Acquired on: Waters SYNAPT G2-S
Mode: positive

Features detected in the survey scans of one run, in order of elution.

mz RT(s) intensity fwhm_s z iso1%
195.137 47 1.0e3 12 - -
156.066 47 9.6e2 10 - -
265.142 47 9.3e2 13 - -
273.185 47 9.3e2 7 - -
129.069 47 9.1e2 7 - -
337.236 47 7.7e2 9 - -
210.149 47 6.9e2 20 - -
297.143 48 2.2e3 5 - -
195.101 48 1.9e3 6 - -
247.133 48 1.8e3 9 - -
280.153 48 1.6e3 9 - -
207.137 48 1.6e3 9 - -
262.119 48 1.3e3 9 - -
125.096 48 1.2e3 10 - -
351.103 48 1.1e3 4 - -
311.183 48 1.0e3 5 - -
232.097 48 8.8e2 12 - -
258.114 48 4.6e2 22 - -
134.096 49 2.1e3 6 - -
153.127 49 1.9e3 5 - -
150.102 49 1.9e3 9 - -
286.201 49 1.6e3 6 - -
194.103 49 1.5e3 11 - -
193.086 49 1.4e3 17 - -
194.066 49 1.2e3 5 - -
198.112 49 1.2e3 11 - -
294.109 49 1.2e3 5 - -
308.132 49 1.1e3 6 - -
100.075 49 1.0e3 14 - -
344.242 49 8.2e2 5 - -
216.122 49 8.0e2 11 - -
124.087 49 5.5e2 27 - -
377.152 51 1.7e3 6 - -
412.195 51 1.6e3 4 - -
109.076 51 1.3e3 12 - -
251.149 51 1.3e3 11 - -
270.117 51 1.1e3 5 - -
251.126 51 1.1e3 7 - -
111.092 51 7.8e2 8 - -
238.144 52 2.3e3 12 - -
325.150 52 2.0e3 6 1 21
223.144 52 1.4e3 17 - -
254.102 52 1.3e3 24 - -
329.156 52 1.2e3 12 - -
300.163 52 6.7e2 6 - -
311.143 52 6.4e2 6 - -
143.032 52 6.2e2 16 - -
307.150 52 4.5e2 7 - -
288.180 53 2.3e3 5 - -
370.221 53 1.6e3 7 - -
461.107 53 1.1e3 9 - -
462.266 53 7.0e2 9 - -
315.227 53 7.0e2 9 - -
240.099 53 6.8e2 6 - -
241.118 53 6.6e2 20 - -
122.024 53 5.8e2 8 - -
124.041 53 5.2e2 11 - -
123.064 53 4.9e2 7 - -
139.075 53 4.4e2 6 - -
142.068 54 2.2e3 18 - -
223.107 54 1.7e3 19 - -
281.149 54 1.7e3 16 1 22
342.227 54 9.9e2 12 - -
182.117 54 6.7e2 14 - -
221.129 54 6.1e2 21 - -
238.030 54 5.8e2 5 - -
111.080 54 4.6e2 5 - -
265.119 54 4.3e2 16 - -
274.127 54 4.2e2 14 - -
225.160 54 4.1e2 10 - -
759.218 55 7.8e2 17 1 72
167.118 55 7.2e2 34 - -
126.999 55 6.1e2 6 - -
135.055 55 5.9e2 12 - -
213.069 55 5.0e2 8 - -
201.110 55 4.4e2 15 - -
232.118 55 4.2e2 15 - -
224.128 56 1.5e3 16 - -
302.196 56 7.0e2 39 - -
832.239 56 6.6e2 13 - -
176.071 56 4.7e2 10 - -
251.034 56 4.1e2 11 - -
284.111 56 4.1e2 11 - -
114.091 57 1.8e3 11 - -
175.048 57 1.3e3 15 - -
235.056 57 9.7e2 15 - -
686.198 57 6.2e2 16 - -
224.066 57 5.7e2 12 - -
172.108 57 5.2e2 18 - -
258.170 57 5.2e2 15 - -
140.002 57 4.2e2 12 - -
200.107 58 2.0e3 22 - -
127.050 58 1.6e3 21 - -
128.070 58 5.6e2 25 - -
176.107 58 5.0e2 15 - -
168.080 58 4.4e2 7 - -
514.533 59 1.4e3 17 1 44
458.471 59 1.2e3 16 - -
139.087 59 1.1e3 18 - -
153.102 59 9.1e2 19 - -
